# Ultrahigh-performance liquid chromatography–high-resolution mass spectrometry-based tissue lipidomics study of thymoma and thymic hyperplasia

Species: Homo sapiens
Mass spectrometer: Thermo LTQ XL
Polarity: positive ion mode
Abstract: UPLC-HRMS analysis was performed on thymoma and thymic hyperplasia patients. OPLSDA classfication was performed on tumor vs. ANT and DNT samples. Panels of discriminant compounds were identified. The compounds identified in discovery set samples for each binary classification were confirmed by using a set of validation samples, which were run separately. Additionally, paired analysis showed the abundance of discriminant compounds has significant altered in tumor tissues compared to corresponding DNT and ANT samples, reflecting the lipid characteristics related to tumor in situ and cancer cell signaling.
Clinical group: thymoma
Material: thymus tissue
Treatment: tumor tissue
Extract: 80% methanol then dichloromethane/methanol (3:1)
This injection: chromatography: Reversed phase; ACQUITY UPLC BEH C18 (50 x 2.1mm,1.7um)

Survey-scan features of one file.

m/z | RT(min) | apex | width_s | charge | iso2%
768.679 | 7.50 | 1.5e4 | 18 | - | -
137.046 | 7.50 | 1.1e4 | 33 | - | -
814.561 | 7.51 | 3.0e4 | 15 | - | -
114.066 | 7.51 | 2.8e4 | 17 | - | -
184.073 | 7.51 | 1.5e4 | 59 | - | -
198.654 | 7.51 | 1.4e4 | 18 | - | -
795.561 | 7.51 | 1.2e4 | 17 | - | -
167.013 | 7.53 | 4.1e4 | 40 | - | -
795.636 | 7.53 | 3.1e4 | 8 | - | -
816.586 | 7.53 | 1.9e4 | 16 | - | -
720.578 | 7.54 | 2.2e4 | 15 | - | -
794.501 | 7.54 | 1.4e4 | 6 | - | -
768.687 | 7.54 | 1.4e4 | 23 | - | -
770.574 | 7.54 | 1.2e4 | 9 | - | -
122.125 | 7.54 | 1.1e4 | 16 | - | -
572.488 | 7.56 | 3.5e4 | 16 | 1 | -
807.636 | 7.56 | 2.0e4 | 22 | - | -
768.529 | 7.56 | 1.7e4 | 9 | - | -
613.188 | 7.56 | 1.3e4 | 4 | - | -
250.956 | 7.56 | 1.2e4 | 28 | - | -
768.509 | 7.56 | 1.2e4 | 7 | - | -
818.567 | 7.56 | 1.1e4 | 11 | - | -
754.539 | 7.56 | 1.1e4 | 12 | - | -
794.583 | 7.57 | 6.9e4 | 19 | - | -
887.633 | 7.57 | 3.5e4 | 22 | - | -
769.621 | 7.57 | 2.8e4 | 19 | - | -
768.670 | 7.57 | 1.9e4 | 5 | - | -
794.691 | 7.57 | 1.7e4 | 11 | - | -
784.670 | 7.57 | 1.6e4 | 9 | - | -
769.529 | 7.57 | 1.3e4 | 11 | - | -
568.566 | 7.57 | 1.3e4 | 14 | - | -
794.655 | 7.59 | 3.1e4 | 3 | - | -
768.638 | 7.59 | 2.9e4 | 11 | - | -
785.643 | 7.59 | 1.3e4 | 13 | - | -
784.497 | 7.59 | 1.2e4 | 10 | - | -
632.524 | 7.59 | 1.1e4 | 25 | - | -
768.659 | 7.60 | 2.0e4 | 17 | 1 | -
228.196 | 7.60 | 1.6e4 | 25 | - | -
794.507 | 7.60 | 1.3e4 | 10 | - | -
794.704 | 7.60 | 1.1e4 | 12 | - | -
